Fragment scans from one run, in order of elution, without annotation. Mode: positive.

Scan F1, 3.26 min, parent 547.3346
133.0859 100
177.1111 58
89.0604 41
134.0900 18
129.1011 13
183.1488 9
229.1586 8
197.1271 8
217.0812 8
131.0695 7
215.1369 7
110.0705 7
221.1365 7
181.1310 7
341.2153 7
263.1448 7
135.0868 6
175.0962 6

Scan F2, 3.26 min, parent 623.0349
623.0315 100
540.0071 98
477.9923 35
558.0156 27
475.9924 18
455.9869 15
393.9746 13
415.9753 13
331.9532 12
541.0130 9
351.9599 9
413.9781 8
289.9445 6
457.9852 6
478.9876 5
353.9561 5
333.9491 5
373.9631 4

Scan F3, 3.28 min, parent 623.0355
623.0308 100
540.0053 70
477.9895 30
558.0178 20
475.9948 14
393.9711 14
455.9875 11
415.9722 9
541.0125 9
331.9542 8
413.9799 5
457.9814 4
559.0161 4
353.9559 3

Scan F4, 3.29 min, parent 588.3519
263.1485 100
211.1446 79
183.1508 78
235.1540 42
229.1555 31
230.1168 31
326.2053 28
236.1618 24
116.0702 21
122.0728 19
233.1234 17
86.0992 16
264.1510 15
324.2286 13
245.1126 13
230.1593 12
244.1644 12
360.2037 12

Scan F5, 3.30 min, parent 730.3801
245.1183 100
284.1243 63
217.1322 55
514.2862 46
397.2095 42
246.1185 29
486.2729 28
316.1534 28
230.1124 26
515.2881 23
186.1216 20
244.1266 20
285.1304 18
489.2355 16
355.1624 16
357.1547 16
184.0730 14
358.2105 14

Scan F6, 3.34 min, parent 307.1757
146.0269 100
100.0218 39
129.1018 12
147.0313 9
183.1067 9
105.0027 8
155.1138 7
143.1223 6
189.1131 5
189.9942 5
162.0551 5
138.0022 5
147.0731 5
191.0571 5
111.0544 5
134.9894 5
197.0986 5
250.1380 5

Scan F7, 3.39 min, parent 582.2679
230.1143 100
186.1223 28
229.1515 23
534.2094 23
288.1161 20
231.1185 19
272.1541 19
244.1290 15
245.1092 14
213.0861 13
129.0981 13
197.1315 12
230.1622 11
169.1371 11
185.0907 10
284.1389 10
267.1032 10
183.1483 9

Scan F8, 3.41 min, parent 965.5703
965.5691 100
230.1152 22
751.4247 13
650.3801 9
428.2181 8
522.3196 8
439.2928 7
852.4745 7
752.4442 7
213.0841 6
126.0573 5
229.1517 5
244.1329 5
733.4399 5
408.2241 5
441.2253 5
184.1568 5
329.1831 5

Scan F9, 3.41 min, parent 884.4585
884.4576 100
710.3494 26
230.1146 26
711.3606 16
516.2807 13
597.2769 12
229.0990 10
521.2841 9
517.2857 9
245.1283 8
244.1302 8
314.1754 8
472.2370 7
683.3660 6
326.2002 6
231.1123 6
344.1806 6
466.2241 6

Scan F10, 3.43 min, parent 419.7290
230.1134 100
252.1348 32
337.2216 30
183.1498 30
217.1325 21
213.0877 20
155.0814 18
365.2153 18
245.1296 16
399.2040 13
240.1716 12
338.2279 9
231.1140 8
212.0995 7
366.2223 6
184.1517 6
211.1461 6
214.0916 5

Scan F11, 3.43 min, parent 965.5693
965.5679 100
751.4398 20
230.1110 16
650.3852 12
428.2136 11
183.1503 8
962.4623 6
439.2947 6
326.2102 5
752.4496 5
733.4262 5
734.4218 5
229.1537 4
609.2490 4
211.1417 4
314.1853 4
522.3386 4
202.1205 4

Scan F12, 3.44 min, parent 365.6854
167.0810 100
244.1659 88
217.1336 42
147.1132 36
129.1026 18
245.1287 17
130.0865 14
226.1550 13
120.0826 11
104.0539 8
245.1697 7
84.0823 6
168.0844 6
122.0600 6
218.1374 5
195.0757 5
148.1180 5
209.1278 4

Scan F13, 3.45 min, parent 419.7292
230.1145 100
183.1475 43
337.2233 42
155.0818 40
252.1348 24
245.1255 23
213.0840 19
217.1344 17
365.2199 15
399.2038 13
338.2238 8
240.1684 8
133.0617 7
342.1745 6
231.1125 6
116.0692 5
184.1533 5
138.1263 4

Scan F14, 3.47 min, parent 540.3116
215.1393 100
200.1393 65
228.1345 13
216.1431 9
201.1421 8
409.2428 8
183.1134 8
537.3028 7
308.1957 7
155.1183 7
316.1866 7
230.1156 5

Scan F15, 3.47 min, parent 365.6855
167.0815 100
244.1653 72
217.1329 37
130.0849 21
147.1138 16
129.1034 15
120.0819 14
226.1544 14
215.0863 11
245.1672 9
218.1360 9
122.0580 8
245.1290 8
229.1552 6
84.0808 6
238.1313 6
104.0508 6
139.0854 6

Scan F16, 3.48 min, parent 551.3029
326.2068 100
200.1386 61
215.1397 23
228.1335 19
229.1535 12
437.7314 9
201.1439 8
327.2142 7
183.1120 6
155.1182 5
216.1417 4
186.1255 4
316.1915 4

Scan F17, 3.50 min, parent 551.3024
326.2065 100
200.1394 75
229.1541 31
215.1384 30
228.1349 15
437.7364 12
186.1229 9
195.1147 9
183.1125 8
222.1221 8
327.2103 7
155.1162 7
251.1154 7
202.1413 6
201.1384 6
169.1360 6
397.2105 5
216.1433 4

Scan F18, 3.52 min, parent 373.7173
229.1531 100
120.0804 18
110.0690 13
217.1320 11
177.1014 7
215.1395 7
115.0904 7
125.0714 6
223.1498 6
116.0709 5
116.0390 5
138.0932 5
183.1501 5
130.0555 5
263.1425 5
86.0956 5
218.1408 5
287.1114 5

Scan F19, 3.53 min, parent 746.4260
746.4173 100
230.1128 46
428.2150 31
341.1806 25
226.1157 23
244.1296 22
229.1502 21
231.1192 18
156.0761 18
211.1452 18
245.1263 17
417.1792 16
397.2004 15
201.0901 15
429.2175 15
186.1223 14
216.1330 14
148.0590 13

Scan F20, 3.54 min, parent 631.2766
229.0966 100
184.0737 30
258.1073 30
147.0756 24
230.1001 20
241.0819 13
183.0888 12
183.1500 11
188.0688 10
356.1575 10
485.2020 9
276.1195 8
211.1417 7
127.0850 7
259.1048 6
155.0815 6
217.1232 6
248.1107 6

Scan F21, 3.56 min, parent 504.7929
230.1133 100
226.1184 17
468.2441 15
213.0865 14
339.2013 11
231.1159 10
325.1894 8
215.1376 7
197.1297 6
438.2677 6
133.0616 5

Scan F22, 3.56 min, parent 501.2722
215.1394 100
230.1141 84
272.1625 30
292.1296 24
155.0798 22
136.0755 17
213.0859 16
468.2409 15
197.1282 13
421.1703 12
127.0860 12
181.0982 10
258.1090 10
339.2048 9
216.1416 9
310.2113 9
169.1318 9
226.1184 8

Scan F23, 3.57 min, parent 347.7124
227.1771 100
114.0923 37
255.1717 29
130.0470 27
147.0734 24
244.1287 19
169.1310 18
136.0774 16
227.1014 15
199.1833 14
110.0723 13
223.1547 12
84.0440 11
228.1772 11
115.0918 11
229.1539 9
245.1286 7
170.0361 7

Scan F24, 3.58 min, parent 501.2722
215.1389 100
136.0759 69
230.1109 62
169.1348 50
292.1279 50
155.0811 45
272.1579 37
127.0872 28
173.1275 21
229.1541 20
226.1178 20
468.2514 19
310.2097 18
181.0994 18
197.1244 17
243.1424 15
258.1046 15
137.0766 14

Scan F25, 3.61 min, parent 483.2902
215.1399 100
216.1426 14
183.1497 12
211.1429 9
230.1120 8
312.1886 7
199.1048 6
294.1781 6
126.0921 6
244.1278 6
181.0983 6
409.2423 6
217.1416 6
316.1867 5
196.1152 5
231.1098 5
409.2100 5
195.1139 5

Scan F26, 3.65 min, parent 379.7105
217.1331 100
245.1284 55
227.1026 54
199.1070 29
268.1667 26
229.1193 25
143.1176 24
118.0861 21
183.1124 20
218.1337 15
171.1115 14
120.0799 12
326.1712 12
344.1801 11
246.1298 10
169.0998 10
228.1051 8
342.1810 8

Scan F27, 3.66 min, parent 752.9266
215.1381 100
653.3629 87
751.3635 81
654.3606 40
635.3525 26
489.2339 25
453.2446 24
316.1861 17
340.1624 17
636.3517 16
638.3464 14
263.1365 12
216.1420 12
344.1825 12
230.1173 11
454.2454 9
522.2618 9
588.3022 9

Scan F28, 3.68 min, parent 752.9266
215.1386 100
653.3628 66
751.3670 26
654.3625 25
453.2446 15
635.3525 15
316.1835 12
230.1105 12
636.3536 12
638.3455 10
489.2360 9
344.1762 9
226.1164 9
689.4260 8
216.1399 8
655.3676 7
454.2473 6
540.2734 6

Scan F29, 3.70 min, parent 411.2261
169.1328 100
215.1397 52
197.1270 50
272.1590 34
195.0770 33
338.1365 30
155.0817 30
213.0870 29
367.2326 28
167.0814 22
310.2107 16
409.2078 16
241.0833 13
127.0863 12
84.0439 10
102.0559 10
129.0655 9
368.2286 9

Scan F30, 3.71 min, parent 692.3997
215.1389 100
229.1552 74
272.1589 54
244.1291 51
251.1506 35
393.2489 26
478.2681 23
280.1660 21
421.2425 21
155.0829 18
209.0906 18
263.1004 16
273.1616 15
255.1721 14
86.0961 13
230.1588 13
308.1640 13
169.1333 13

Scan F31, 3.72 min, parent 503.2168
229.0981 100
184.0750 54
183.0919 25
230.1063 17
130.0653 11
155.0808 9
188.0727 9
183.1502 9
146.0614 8
340.1599 8
173.1272 8
257.0958 7
215.1370 7
226.1196 6
156.0832 6
185.0806 6
213.0903 6
141.1032 5

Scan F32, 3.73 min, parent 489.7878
229.1544 100
326.2062 93
340.1625 47
173.1255 38
201.1250 22
453.2405 20
230.1595 14
226.1160 14
174.1290 12
425.2479 10
116.0678 9
454.2484 9
327.2114 9
312.1646 7
436.2148 7
86.0978 7
485.2822 7
244.1270 6

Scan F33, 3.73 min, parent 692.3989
215.1396 100
229.1547 96
244.1280 90
272.1593 53
251.1515 51
421.2424 26
689.4484 24
155.0818 21
280.1660 20
439.2865 20
183.1483 19
127.0860 18
197.1270 18
230.1601 17
223.1558 16
211.1431 15
308.1583 14
216.1382 14

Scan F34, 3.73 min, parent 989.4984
440.2527 100
229.1533 54
441.2538 32
530.2994 26
550.2523 19
989.5016 15
212.1058 11
244.1317 10
437.1759 10
553.3344 10
341.1802 9
551.2643 9
531.2947 8
376.1858 8
230.1586 8
245.1310 8
871.7535 7
116.0675 7

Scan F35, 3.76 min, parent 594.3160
245.1119 100
246.1154 18
342.1797 15
318.1320 12
584.3208 11
215.1424 10
235.1427 10
136.0753 10
583.3118 10
337.2219 9
186.1225 8
209.0879 8
242.1498 8
428.2142 8
217.1342 8
201.1214 7
326.2027 7
229.1539 7

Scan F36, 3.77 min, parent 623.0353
623.0316 100
540.0049 98
477.9895 38
558.0186 32
475.9943 22
455.9884 19
393.9699 17
415.9711 12
413.9755 12
245.1278 11
541.0073 11
217.1343 10
331.9531 9
351.9602 8
457.9850 7
353.9572 7
289.9445 6
125.9918 6

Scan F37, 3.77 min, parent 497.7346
116.0703 100
136.0751 47
261.1256 20
185.0541 15
359.1236 12
358.1343 11
460.1833 10
461.1663 10
229.1562 9
230.1109 9
173.1260 9
101.0735 9
245.1139 9
248.0869 8
211.1442 8
117.0735 8
279.1352 7
247.1014 7

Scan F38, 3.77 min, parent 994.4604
376.1861 100
619.2718 49
261.1234 30
994.4510 28
618.2824 24
620.2678 17
506.1871 17
879.3929 15
377.1890 15
601.2593 13
489.2697 13
591.2813 13
505.2026 12
584.2410 9
233.1299 8
590.2913 8
880.3975 8
602.2492 7

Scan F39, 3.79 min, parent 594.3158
245.1137 100
583.3224 28
318.1309 25
246.1138 23
215.1375 16
229.1567 14
584.3259 13
263.1385 13
212.1001 12
86.0933 12
427.2708 11
242.1577 11
244.1308 9
365.2128 9
230.1126 9
351.6877 9
591.2637 9
217.1316 9

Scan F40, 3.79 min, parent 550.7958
230.1138 100
337.2223 27
365.2184 22
235.1445 16
231.1160 11
213.0872 10
245.1278 9
136.0757 9
183.1508 7
252.1351 7
217.1344 6
263.1404 6
360.1912 6
399.2039 5
366.2226 5
338.2256 4

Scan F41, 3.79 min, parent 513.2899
245.1135 100
171.1486 29
199.1441 15
455.2666 15
342.1799 13
472.2903 11
246.1175 11
427.2679 5
120.0820 5
217.1335 4
227.1022 4

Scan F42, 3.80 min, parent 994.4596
376.1858 100
619.2730 50
261.1243 35
994.4486 24
489.2747 20
591.2839 17
377.1937 17
506.2010 16
879.3846 16
601.2620 13
602.2500 13
505.2062 12
618.2778 11
620.2754 11
279.1363 11
262.1274 8
441.2538 8
358.1346 7

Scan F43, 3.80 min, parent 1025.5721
1025.5657 100
827.4285 74
781.4617 39
828.4335 35
782.4635 18
583.3233 13
373.1719 8
829.4379 8
653.3998 7
783.4656 5
584.3337 4
245.1134 4
342.1803 4

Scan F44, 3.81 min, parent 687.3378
229.1549 100
440.2506 30
212.1047 19
217.0819 19
213.1242 17
326.2144 12
534.2192 12
230.1157 12
230.1565 10
423.2292 9
441.2491 8
147.0746 8
211.1430 8
167.0821 8
215.1434 8
183.1524 7
343.2000 6
326.1855 6

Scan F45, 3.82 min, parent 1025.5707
1025.5651 100
827.4282 75
781.4604 41
828.4323 33
782.4610 19
583.3235 11
829.4323 9
653.4017 8
373.1722 7
584.3236 5
783.4646 4
654.4047 3

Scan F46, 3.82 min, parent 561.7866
230.1128 100
235.1440 90
136.0757 43
245.1280 36
217.1339 35
263.1382 25
365.2198 22
337.2218 18
431.2179 14
120.0816 12
229.1589 11
183.1496 10
213.0890 10
430.7255 9
236.1479 8
231.1169 8
360.1888 8
227.1063 7

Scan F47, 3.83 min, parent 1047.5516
1047.5503 100
203.1060 10
215.1374 9
795.3744 7
86.0969 7
710.3038 7
528.2641 6
233.1529 6
331.1721 6
230.1451 6
1018.5474 5
706.2916 5
97.0281 5
879.4113 5
376.1872 5
710.3760 5
378.1263 5
261.1483 5

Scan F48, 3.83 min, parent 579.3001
229.1538 100
132.1007 24
212.1031 22
230.1595 21
230.1137 21
288.1232 13
245.1090 13
326.2096 12
534.2145 11
185.0938 10
136.0749 10
449.1960 9
116.0731 9
169.0955 9
270.1047 9
440.2535 9
342.1792 9
181.1349 8

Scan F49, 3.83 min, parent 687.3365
229.1547 100
440.2518 29
212.1036 17
217.0826 15
230.1566 13
288.1175 9
213.1195 5
343.1963 5
619.2725 5
441.2540 5
423.2191 4
183.1480 4

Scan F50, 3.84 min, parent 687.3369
229.1546 100
440.2497 37
212.1025 16
230.1573 13
217.0815 11
441.2530 9
288.1198 8
343.1957 5
619.2737 4
534.2216 4

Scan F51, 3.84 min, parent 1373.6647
1373.6761 100
934.4113 20
440.2498 17
441.2472 10
935.4142 9
664.3028 9
1145.5039 7
1164.2810 6
1370.6108 6
1371.5443 6
902.4549 5

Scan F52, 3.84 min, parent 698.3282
229.1549 100
440.2504 30
217.0819 25
288.1188 21
230.1582 14
441.2513 14
462.2305 11
212.1032 8
189.0883 7
385.1742 5
553.3300 5
698.3231 4

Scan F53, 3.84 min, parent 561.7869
230.1132 100
136.0755 67
235.1442 47
217.1340 46
245.1290 21
263.1356 20
236.1501 14
365.2200 13
337.2217 13
137.0811 12
218.1351 11
213.0839 11
171.1504 11
231.1104 10
338.2257 9
430.7214 7
183.1490 7
229.1555 7

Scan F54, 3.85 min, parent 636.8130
229.1555 100
440.2514 18
212.1029 13
425.2794 12
197.1279 10
409.2822 10
230.1589 10
310.2166 8
534.2169 7
244.1261 7
230.1137 6
426.2805 5
257.1307 5
410.2808 5
213.1594 4
211.1420 4
500.2213 4
441.2560 4

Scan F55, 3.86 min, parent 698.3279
229.1549 100
217.0829 43
440.2521 28
288.1209 17
230.1566 14
230.1102 12
212.1038 12
441.2529 6
590.7930 6
462.2332 5
309.1493 5
553.3424 5
343.1992 5
698.3186 5

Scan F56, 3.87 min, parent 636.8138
229.1542 100
440.2497 20
230.1581 18
310.2088 14
212.1022 13
425.2759 11
213.1217 10
409.2846 7
284.1317 6
309.1443 6
197.1245 6
183.1491 6
169.1358 5
441.2535 5
215.1458 5
426.2807 5
230.1116 5
522.3619 5

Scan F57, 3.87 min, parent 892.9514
428.2119 100
323.1735 24
684.3649 15
429.2090 12
331.1658 11
685.3506 10
230.1125 8
213.1183 8
684.3142 7
295.1685 6
698.3875 6
290.1230 6
219.0883 5
199.1452 5
195.1172 5
127.0867 5
576.2755 5
890.4819 5

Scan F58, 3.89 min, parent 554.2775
230.1137 100
337.2250 21
365.2162 19
213.0868 14
231.1163 13
183.1485 12
217.1334 12
136.0768 12
116.0709 11
235.1427 10
338.2284 8
245.1286 8
252.1393 7
229.1587 7
263.1390 6
236.1496 6
120.0801 6
137.0793 5

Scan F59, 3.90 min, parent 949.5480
213.1232 100
214.1230 16
653.3683 12
654.3824 8
946.5013 8
230.1212 8
441.2545 6
245.0970 6
364.1215 6
187.0676 5
527.2836 5
685.3768 5
949.5419 5
585.2756 5
793.0479 5
427.2896 5
797.2572 5
582.3101 4

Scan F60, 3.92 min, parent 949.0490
213.1244 100
653.3530 23
214.1261 17
440.2490 7
360.1714 6
946.3343 5
376.1809 5
394.1811 5
946.4739 5
946.0154 5

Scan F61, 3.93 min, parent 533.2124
229.1531 100
146.0266 33
277.0679 23
229.0715 9
230.1540 9
230.0655 7
183.1544 7
256.1210 6
126.0541 6
233.1321 6
227.0891 6
156.0810 5
225.0357 5
321.1627 5
215.0708 5
417.2191 5
448.2318 4
299.1427 4

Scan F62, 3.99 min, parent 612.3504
287.1515 100
259.1560 45
288.1505 19
229.1522 14
400.1821 7
583.3208 7
146.0256 7
555.3301 7
230.1613 6
230.1122 6
252.1339 6
285.1435 6
130.0516 6
208.1254 6
449.1962 6
546.2029 6
259.2817 5
253.1892 5

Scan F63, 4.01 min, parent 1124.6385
1124.6323 100
781.4592 30
926.4974 28
927.5023 21
782.4694 13
583.3306 8
472.2348 6
928.5184 6
455.2686 5
585.3264 5
653.4087 4
584.3224 4
827.4262 3
783.4694 3
344.1749 3
473.2444 3
342.1792 2
595.3237 2

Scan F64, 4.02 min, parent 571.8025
344.1807 100
171.1491 98
199.1446 71
227.1021 59
230.1124 44
474.7497 39
199.1063 37
229.1510 26
455.2631 22
475.2455 20
345.1859 20
245.1118 19
200.1470 18
326.1673 17
118.0856 16
228.1075 12
217.1349 11
342.1784 11

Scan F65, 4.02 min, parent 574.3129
344.1813 100
199.1436 72
474.7440 72
171.1493 65
227.1015 47
230.1148 44
199.1076 38
475.2453 29
345.1876 21
229.1552 21
302.1508 20
245.1141 19
455.2620 18
326.1716 18
228.1049 15
342.1823 14
217.1327 14
247.1317 13

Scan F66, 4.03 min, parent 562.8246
344.1812 100
227.1026 58
171.1488 46
199.1440 33
199.1078 32
455.2646 29
342.1803 20
326.1714 17
245.1157 16
472.2908 15
345.1843 15
229.1178 14
118.0864 14
292.1658 13
555.3267 10
486.2718 9
247.1288 8
456.2674 8

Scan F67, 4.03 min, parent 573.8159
344.1811 100
171.1493 91
199.1439 61
227.1021 56
474.7444 41
199.1086 35
455.2647 29
475.2486 27
345.1844 22
200.1471 17
118.0851 16
229.1178 16
230.1143 14
472.2928 12
326.1721 12
245.1183 11
292.1669 10
342.1727 10

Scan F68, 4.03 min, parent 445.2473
229.1540 100
136.0761 94
235.1438 63
245.1292 50
217.1328 40
155.0816 29
383.2285 27
230.1586 23
399.2021 21
286.1768 15
263.1414 15
384.2304 14
218.1361 11
120.0800 11
127.0852 10
252.1349 10
302.1499 9
261.1216 8

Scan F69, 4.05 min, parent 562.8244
344.1813 100
227.1028 62
171.1491 53
199.1079 39
199.1438 38
455.2647 31
245.1155 25
342.1815 21
345.1860 19
326.1696 18
229.1184 16
472.2910 15
118.0859 15
292.1648 10
486.2717 9
555.3323 9
247.1280 9
228.1057 9

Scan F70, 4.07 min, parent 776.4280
245.1128 100
215.1418 21
247.1136 15
527.2789 13
725.4181 12
583.3129 11
230.1146 11
626.3361 8
708.3890 8
116.0748 8
84.0455 7
523.2648 7
244.0985 7
584.3298 7
770.4556 7
644.0062 6
387.1808 6
726.4351 6

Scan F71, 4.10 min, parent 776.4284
245.1140 100
725.4221 20
726.4208 9
230.1122 7
331.1551 7
583.3140 7
707.3964 6
626.3422 6
527.2780 5
229.1582 4

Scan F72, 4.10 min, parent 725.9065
245.1131 100
624.3679 14
373.1690 12
230.1144 11
246.1194 11
625.3716 10
229.1539 10
716.4174 9
583.3252 7
606.3566 7
355.1535 7
488.2800 6
441.2454 5
296.1920 5
247.1204 5
666.8415 5
428.2118 5
244.1307 5

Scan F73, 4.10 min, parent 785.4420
245.1133 100
725.4130 35
331.1640 26
213.1263 20
230.1134 15
726.4207 14
215.1460 14
246.1106 13
244.1265 12
119.0834 10
588.2978 9
727.4110 8
644.0317 8
707.4136 8
332.1650 8
313.1658 7
748.2526 7
583.3140 7

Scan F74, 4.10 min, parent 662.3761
245.1128 100
496.3151 17
246.1166 15
397.2453 11
230.1152 9
583.3220 8
344.1740 6
455.2644 6
497.3096 6
242.1456 5
584.3481 5

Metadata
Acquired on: maXis
Sample: setting: bioreactor; time: 12 h; treatment: Glycocholic acid
Title: Bile Acid Bioreactor Samples
